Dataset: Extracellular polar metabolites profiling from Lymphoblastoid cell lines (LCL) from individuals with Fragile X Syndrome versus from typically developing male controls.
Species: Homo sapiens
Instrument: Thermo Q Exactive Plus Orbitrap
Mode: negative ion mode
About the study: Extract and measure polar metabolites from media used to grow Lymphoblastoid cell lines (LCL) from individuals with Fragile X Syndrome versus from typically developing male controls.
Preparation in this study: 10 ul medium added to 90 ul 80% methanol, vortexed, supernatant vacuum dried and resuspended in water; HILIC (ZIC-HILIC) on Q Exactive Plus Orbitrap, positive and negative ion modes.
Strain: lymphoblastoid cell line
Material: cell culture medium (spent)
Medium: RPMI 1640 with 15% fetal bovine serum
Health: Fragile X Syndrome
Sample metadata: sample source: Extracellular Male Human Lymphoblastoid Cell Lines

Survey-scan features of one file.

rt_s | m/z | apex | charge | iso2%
263 | 110.974 | 5.3e5 | - | -
272 | 389.027 | 4.9e5 | 1 | -
273 | 218.103 | 7.9e6 | 1 | -
273 | 318.028 | 5.0e5 | - | -
274 | 82.953 | 6.5e5 | - | -
276 | 105.045 | 1.1e6 | - | -
277 | 80.964 | 5.8e5 | - | -
277 | 309.108 | 7.7e5 | 1 | -
279 | 196.072 | 6.3e5 | - | -
279 | 273.125 | 5.3e5 | 1 | -
280 | 228.126 | 3.9e6 | 1 | 1
281 | 307.112 | 1.8e7 | 1 | -
281 | 229.134 | 3.1e6 | 1 | -
281 | 117.033 | 4.2e5 | - | -
283 | 451.027 | 1.0e6 | - | -
284 | 166.017 | 2.5e6 | 1 | 6
284 | 94.979 | 1.9e6 | - | -
287 | 181.050 | 3.1e6 | 1 | -
287 | 112.050 | 3.0e6 | 1 | -
289 | 685.201 | 5.8e5 | 1 | -
296 | 89.023 | 3.1e6 | - | -
297 | 142.050 | 4.1e5 | - | -
299 | 164.071 | 6.5e6 | 1 | -
299 | 194.905 | 1.2e6 | - | -
299 | 144.065 | 5.4e5 | - | -
300 | 116.927 | 2.9e6 | - | -
300 | 80.964 | 6.5e5 | - | -
301 | 148.050 | 1.0e6 | - | -
303 | 94.979 | 2.7e6 | - | -
306 | 89.023 | 2.2e8 | - | -
307 | 146.965 | 9.9e5 | - | -
309 | 88.996 | 7.8e5 | - | -
311 | 106.040 | 2.9e7 | 1 | 2
311 | 107.035 | 1.3e7 | 1 | -
311 | 132.055 | 6.7e6 | - | -
311 | 145.051 | 6.4e6 | - | -
311 | 109.039 | 5.3e6 | - | -
311 | 83.024 | 4.5e6 | - | -
311 | 131.035 | 3.8e6 | - | -
311 | 157.051 | 3.4e6 | - | -
311 | 91.029 | 3.1e6 | - | -
311 | 171.067 | 3.0e6 | - | -
311 | 118.040 | 2.8e6 | - | -
311 | 130.040 | 2.8e6 | - | -
311 | 148.050 | 2.7e6 | - | -
311 | 121.051 | 2.7e6 | - | -
311 | 120.055 | 2.5e6 | - | -
311 | 159.067 | 2.3e6 | - | -
311 | 136.050 | 2.3e6 | - | -
311 | 134.035 | 2.2e6 | - | -
311 | 133.051 | 2.2e6 | - | -
311 | 163.061 | 2.1e6 | - | -
311 | 92.024 | 2.1e6 | - | -
311 | 186.078 | 2.0e6 | - | -
311 | 105.044 | 2.0e6 | - | -
311 | 122.035 | 1.9e6 | - | -
311 | 150.066 | 1.7e6 | - | -
311 | 82.028 | 1.7e6 | - | -
311 | 147.066 | 1.7e6 | - | -
311 | 198.078 | 1.5e6 | - | -
311 | 124.050 | 1.5e6 | - | -
311 | 172.062 | 1.4e6 | - | -
311 | 175.062 | 1.3e6 | - | -
311 | 123.055 | 1.2e6 | - | -
311 | 90.008 | 1.2e6 | - | -
311 | 189.077 | 1.2e6 | - | -
311 | 144.056 | 1.2e6 | - | -
311 | 81.044 | 1.1e6 | - | -
311 | 162.066 | 1.1e6 | - | -
311 | 177.077 | 1.1e6 | - | -
311 | 121.039 | 1.0e6 | - | -
311 | 187.062 | 1.0e6 | - | -
311 | 146.071 | 1.0e6 | - | -
311 | 149.046 | 9.8e5 | - | -
311 | 93.008 | 9.5e5 | - | -
311 | 110.035 | 9.2e5 | - | -
311 | 202.073 | 9.2e5 | - | -
311 | 158.046 | 8.7e5 | - | -
311 | 213.089 | 8.4e5 | - | -
311 | 160.051 | 7.9e5 | - | -
311 | 216.088 | 7.5e5 | - | -
311 | 173.046 | 7.4e5 | - | -
311 | 93.033 | 7.3e5 | - | -
311 | 184.062 | 7.2e5 | - | -
311 | 225.089 | 7.2e5 | - | -
311 | 146.035 | 7.2e5 | - | -
311 | 161.046 | 7.1e5 | - | -
311 | 190.073 | 7.1e5 | - | -
311 | 201.077 | 7.1e5 | - | -
311 | 183.067 | 6.7e5 | - | -
311 | 185.082 | 6.6e5 | - | -
311 | 98.023 | 6.4e5 | - | -
311 | 200.093 | 5.8e5 | - | -
311 | 133.040 | 5.5e5 | - | -
311 | 125.034 | 5.5e5 | - | -
311 | 159.030 | 5.3e5 | - | -
311 | 203.093 | 5.2e5 | - | -
311 | 237.089 | 5.1e5 | 1 | -
311 | 228.089 | 5.0e5 | - | -
311 | 196.062 | 4.5e5 | - | -
311 | 150.030 | 4.2e5 | - | -
311 | 166.061 | 4.1e5 | - | -
313 | 89.023 | 6.7e8 | - | -
314 | 71.012 | 9.8e5 | - | -
316 | 243.899 | 1.8e6 | - | -
317 | 245.895 | 7.0e5 | 1 | 20
320 | 89.023 | 7.7e8 | 1 | 1
320 | 187.041 | 3.6e7 | 1 | 1
320 | 186.045 | 9.6e6 | 1 | 24
320 | 87.007 | 3.6e6 | - | -
320 | 94.979 | 2.7e6 | - | -
320 | 110.035 | 5.3e5 | - | -
321 | 221.012 | 4.7e5 | 1 | 2
321 | 243.968 | 4.6e5 | - | -
323 | 89.014 | 8.6e5 | - | -
323 | 103.039 | 6.4e5 | - | -
324 | 131.089 | 1.2e6 | - | -
324 | 115.919 | 4.9e5 | - | -
326 | 89.023 | 2.8e8 | - | -
326 | 146.965 | 3.6e6 | - | -
326 | 161.913 | 2.1e6 | - | -
326 | 124.050 | 8.3e5 | - | -
326 | 244.897 | 5.0e5 | - | -
331 | 126.904 | 4.7e5 | - | -
333 | 213.012 | 8.6e5 | - | -
333 | 89.020 | 5.3e5 | - | -
334 | 94.979 | 3.5e6 | - | -
334 | 80.964 | 6.4e5 | - | -
334 | 128.027 | 4.3e5 | - | -
334 | 127.987 | 4.1e5 | - | -
336 | 116.927 | 2.8e6 | - | -
336 | 128.029 | 1.7e6 | - | -
337 | 118.040 | 1.2e6 | - | -
339 | 107.035 | 5.5e6 | - | -
339 | 279.060 | 2.9e6 | - | -
339 | 126.904 | 1.9e6 | - | -
339 | 128.047 | 6.6e5 | - | -
340 | 227.960 | 1.9e7 | 1 | 4
340 | 94.979 | 4.2e6 | - | -
340 | 83.024 | 1.2e6 | - | -
340 | 76.969 | 1.1e6 | - | -
340 | 225.966 | 1.0e6 | 1 | 12
341 | 128.034 | 3.9e8 | 1 | 1
341 | 257.078 | 2.3e6 | 1 | -
341 | 228.960 | 1.7e6 | 1 | 4
341 | 209.949 | 9.6e5 | - | -
341 | 100.932 | 6.0e5 | - | -
341 | 430.084 | 4.8e5 | 1 | 3
343 | 89.023 | 5.8e7 | - | -
343 | 109.039 | 2.7e6 | - | -
343 | 129.031 | 1.4e6 | 1 | -
343 | 98.023 | 1.3e6 | - | -
343 | 92.024 | 1.1e6 | - | -
343 | 82.028 | 1.0e6 | - | -
343 | 150.016 | 8.6e5 | - | -
343 | 186.078 | 7.4e5 | - | -
343 | 111.019 | 5.6e5 | - | -
343 | 110.035 | 5.5e5 | - | -
343 | 162.066 | 5.3e5 | - | -
343 | 108.019 | 5.2e5 | - | -
346 | 148.042 | 8.7e5 | - | -
346 | 128.024 | 7.1e5 | - | -
346 | 128.043 | 6.4e5 | - | -
347 | 130.086 | 2.7e7 | - | -
350 | 94.979 | 4.4e6 | - | -
351 | 106.040 | 1.1e7 | - | -
351 | 107.035 | 6.0e6 | 1 | -
351 | 132.055 | 3.0e6 | - | -
351 | 145.051 | 2.7e6 | - | -
351 | 131.035 | 1.5e6 | - | -
351 | 83.024 | 1.5e6 | - | -
351 | 157.051 | 1.2e6 | - | -
351 | 171.067 | 1.1e6 | 1 | -
351 | 120.055 | 1.0e6 | - | -
351 | 148.050 | 1.0e6 | 1 | -
351 | 133.051 | 1.0e6 | - | -
351 | 136.050 | 9.2e5 | - | -
351 | 122.035 | 8.8e5 | - | -
351 | 159.067 | 8.7e5 | - | -
351 | 213.012 | 7.6e5 | - | -
351 | 150.066 | 6.6e5 | - | -
351 | 147.066 | 6.5e5 | - | -
351 | 198.078 | 5.4e5 | - | -
351 | 144.055 | 4.8e5 | - | -
351 | 172.062 | 4.8e5 | - | -
351 | 187.062 | 4.6e5 | - | -
351 | 189.077 | 4.6e5 | - | -
351 | 173.046 | 4.4e5 | - | -
351 | 149.046 | 4.2e5 | - | -
354 | 89.023 | 4.5e7 | 1 | -
354 | 148.043 | 2.0e6 | - | -
354 | 90.008 | 7.0e5 | - | -
354 | 134.893 | 4.3e5 | - | -
356 | 203.082 | 1.9e6 | 1 | -
356 | 144.029 | 1.1e6 | 1 | -
356 | 126.019 | 8.9e5 | - | -
356 | 117.927 | 4.9e5 | - | -
357 | 124.990 | 1.3e6 | - | -
360 | 80.964 | 5.5e5 | - | -
361 | 189.040 | 4.2e6 | 1 | 1
361 | 146.045 | 6.3e5 | - | -
363 | 89.023 | 3.5e7 | - | -
363 | 90.008 | 6.3e5 | - | -
366 | 220.975 | 7.7e5 | - | -
367 | 109.039 | 1.1e6 | - | -
367 | 121.049 | 9.1e5 | 1 | -
373 | 83.024 | 7.3e5 | - | -
374 | 117.927 | 6.4e5 | - | -
374 | 80.964 | 5.4e5 | - | -
377 | 89.023 | 2.3e7 | - | -
377 | 109.039 | 1.0e6 | - | -
380 | 243.062 | 1.1e6 | - | -
382 | 150.017 | 7.0e5 | 1 | -
383 | 109.039 | 1.7e6 | - | -
383 | 121.051 | 7.6e5 | 1 | -
383 | 90.008 | 7.3e5 | - | -
383 | 122.035 | 6.7e5 | - | -
383 | 82.028 | 6.2e5 | - | -
384 | 89.023 | 2.3e7 | - | -
384 | 151.025 | 7.3e6 | 1 | -
384 | 83.024 | 1.4e6 | 1 | -
384 | 108.019 | 4.4e5 | - | -
386 | 250.951 | 9.4e5 | - | -
386 | 87.007 | 4.3e5 | - | -
390 | 83.024 | 1.1e6 | - | -
392 | 80.964 | 5.0e5 | - | -
393 | 89.023 | 2.0e7 | - | -
395 | 116.070 | 6.4e6 | 1 | -
395 | 194.905 | 2.7e6 | - | -
395 | 195.905 | 4.6e5 | - | -
397 | 109.039 | 1.6e6 | - | -
399 | 80.964 | 5.3e5 | - | -
402 | 89.023 | 1.9e7 | - | -
402 | 83.024 | 1.1e6 | - | -
402 | 105.045 | 5.2e5 | - | -
403 | 105.018 | 4.3e5 | - | -
408 | 89.023 | 2.1e7 | - | -
408 | 115.058 | 7.4e5 | 1 | -
409 | 179.055 | 9.1e5 | 1 | -
409 | 90.008 | 5.2e5 | - | -
410 | 89.023 | 1.4e7 | - | -
410 | 114.055 | 1.4e7 | - | -
410 | 76.969 | 1.1e6 | - | -
412 | 146.965 | 7.7e5 | - | -
413 | 180.066 | 5.2e6 | 1 | -
413 | 151.060 | 1.5e6 | 1 | -
413 | 250.986 | 5.0e5 | - | -
413 | 202.048 | 4.4e5 | 1 | -
420 | 89.023 | 1.5e7 | - | -
420 | 109.039 | 1.2e6 | - | -
420 | 134.035 | 4.3e5 | - | -
422 | 117.927 | 7.0e5 | - | -
422 | 122.035 | 4.4e5 | - | -
423 | 116.927 | 5.8e6 | - | -
426 | 242.051 | 6.1e5 | 1 | -
428 | 135.029 | 1.5e7 | 1 | -
428 | 80.915 | 2.7e6 | - | -
428 | 78.917 | 2.3e6 | - | -
428 | 105.045 | 5.3e5 | - | -
429 | 323.079 | 1.5e6 | 1 | 3
429 | 83.024 | 1.0e6 | - | -
429 | 278.981 | 8.7e5 | - | -
429 | 71.012 | 5.5e5 | - | -
429 | 75.007 | 4.5e5 | - | -
431 | 260.980 | 2.5e6 | - | -
431 | 132.899 | 6.7e5 | - | -
431 | 258.982 | 2.4e6 | - | -
432 | 101.023 | 8.4e5 | - | -
433 | 80.915 | 3.4e6 | - | -
433 | 180.841 | 1.2e6 | - | -
433 | 178.843 | 1.2e6 | - | -
435 | 113.023 | 1.9e6 | 1 | -
436 | 89.023 | 1.4e7 | - | -
436 | 161.045 | 4.5e6 | 1 | -
436 | 130.086 | 1.0e6 | - | -
436 | 96.968 | 7.1e5 | - | -
436 | 335.050 | 5.5e5 | 1 | -
438 | 132.899 | 2.4e6 | - | -
438 | 71.012 | 7.2e5 | - | -
438 | 131.035 | 7.1e5 | - | -
438 | 143.034 | 6.3e5 | - | -
438 | 165.004 | 6.0e5 | - | -
438 | 125.023 | 5.0e5 | - | -
439 | 134.894 | 4.2e7 | - | -
439 | 215.032 | 2.6e7 | 1 | 33
439 | 136.891 | 1.5e7 | - | -
439 | 135.894 | 4.7e6 | - | -
439 | 179.055 | 2.3e6 | 1 | -
439 | 173.092 | 5.0e5 | - | -
439 | 85.028 | 4.9e5 | - | -
439 | 138.889 | 4.3e5 | - | -
441 | 137.891 | 1.6e6 | 1 | -
441 | 366.109 | 6.6e5 | - | -
442 | 89.023 | 1.7e7 | - | -
442 | 167.020 | 1.6e7 | 1 | 1
442 | 367.105 | 2.7e6 | - | -
442 | 96.968 | 1.9e6 | - | -
442 | 128.034 | 1.4e6 | - | -
442 | 87.007 | 9.2e5 | - | -
442 | 209.787 | 7.3e5 | - | -
442 | 207.789 | 4.5e5 | - | -
442 | 342.912 | 5.5e5 | - | -
442 | 340.911 | 4.4e5 | - | -
443 | 89.023 | 1.7e7 | - | -
443 | 106.040 | 7.2e6 | - | -
443 | 162.841 | 5.0e6 | - | -
443 | 107.035 | 3.0e6 | - | -
443 | 165.039 | 1.7e6 | 1 | -
443 | 208.789 | 1.1e6 | - | -
443 | 166.012 | 8.2e5 | - | -
443 | 136.050 | 7.2e5 | - | -
443 | 206.791 | 7.2e5 | - | -
443 | 121.051 | 7.2e5 | - | -
443 | 134.035 | 6.5e5 | - | -
443 | 210.786 | 6.3e5 | - | -
443 | 122.035 | 6.3e5 | - | -
443 | 120.056 | 6.1e5 | - | -
445 | 283.030 | 1.5e6 | 1 | 4
445 | 131.035 | 1.2e6 | - | -
445 | 130.040 | 7.6e5 | - | -
445 | 90.008 | 7.0e5 | - | -
445 | 319.007 | 6.2e5 | 1 | -
448 | 369.121 | 5.7e5 | 1 | -
448 | 132.867 | 4.9e5 | - | -
449 | 162.841 | 7.7e6 | - | -
449 | 96.968 | 3.7e6 | - | -
449 | 138.874 | 5.5e5 | - | -
449 | 208.934 | 5.5e5 | - | -
451 | 157.036 | 5.3e6 | 1 | -
451 | 107.035 | 1.4e6 | - | -
451 | 130.888 | 1.0e6 | - | -
451 | 114.030 | 6.5e5 | - | -
451 | 232.924 | 5.6e5 | - | -
451 | 286.912 | 5.2e5 | - | -
451 | 177.859 | 4.9e5 | - | -
451 | 136.876 | 4.4e5 | - | -
452 | 89.023 | 1.9e7 | - | -
452 | 98.965 | 1.5e6 | - | -
452 | 99.924 | 7.1e5 | - | -
454 | 128.891 | 1.1e6 | 1 | 98
454 | 94.924 | 1.0e6 | - | -
454 | 178.858 | 4.4e5 | - | -
455 | 285.046 | 3.1e6 | 1 | 4
455 | 92.927 | 1.4e6 | - | -
455 | 284.049 | 8.8e5 | - | -
455 | 144.865 | 6.0e5 | - | -
455 | 207.068 | 5.4e5 | - | -
455 | 174.860 | 5.0e5 | - | -
455 | 132.885 | 4.6e5 | 1 | 25
456 | 217.048 | 2.0e7 | 1 | 34
456 | 162.841 | 8.4e6 | - | -
456 | 165.836 | 7.1e6 | - | -
456 | 132.899 | 2.0e6 | - | -
456 | 168.831 | 1.4e6 | - | -
456 | 371.136 | 8.1e5 | 1 | 4
456 | 180.859 | 7.5e5 | - | -
456 | 112.998 | 4.4e5 | - | -
458 | 164.838 | 9.3e6 | - | -
458 | 181.071 | 8.0e6 | 1 | 1
458 | 163.839 | 7.2e6 | - | -
458 | 166.834 | 4.1e6 | - | -
458 | 167.833 | 2.3e6 | - | -
458 | 117.018 | 5.8e5 | - | -
458 | 146.862 | 5.0e5 | - | -
458 | 275.054 | 4.1e5 | - | -
459 | 245.043 | 1.5e6 | - | -
459 | 290.088 | 8.3e5 | 1 | -
459 | 247.040 | 5.3e5 | 1 | -
459 | 344.928 | 4.8e5 | - | -
461 | 200.806 | 1.8e6 | - | -
461 | 198.808 | 1.4e6 | - | -
461 | 202.803 | 9.4e5 | - | -
462 | 132.899 | 1.9e6 | - | -
462 | 153.868 | 1.5e6 | - | -
462 | 155.865 | 9.7e5 | - | -
464 | 89.023 | 2.1e7 | - | -
464 | 132.056 | 1.6e6 | 1 | -
464 | 131.035 | 9.0e5 | - | -
464 | 157.051 | 7.1e5 | - | -
464 | 171.067 | 6.7e5 | - | -
464 | 130.040 | 6.4e5 | - | -
464 | 133.051 | 6.3e5 | - | -
464 | 120.056 | 6.0e5 | - | -
464 | 159.067 | 4.9e5 | - | -
465 | 83.024 | 5.3e5 | - | -
466 | 117.927 | 6.1e5 | - | -
468 | 89.023 | 1.9e7 | - | -
468 | 215.032 | 1.0e7 | 1 | 34
468 | 130.086 | 1.3e6 | - | -
468 | 369.121 | 1.3e6 | 1 | 3
468 | 93.033 | 6.2e5 | - | -
469 | 109.039 | 9.8e5 | - | -
471 | 89.023 | 1.7e7 | - | -
471 | 308.099 | 1.1e6 | 1 | 3
472 | 87.007 | 1.1e6 | - | -
472 | 117.927 | 6.8e5 | - | -
474 | 90.026 | 5.8e5 | - | -
475 | 118.050 | 5.9e6 | 1 | -
475 | 298.114 | 2.0e6 | 1 | -
475 | 130.086 | 1.3e6 | - | -
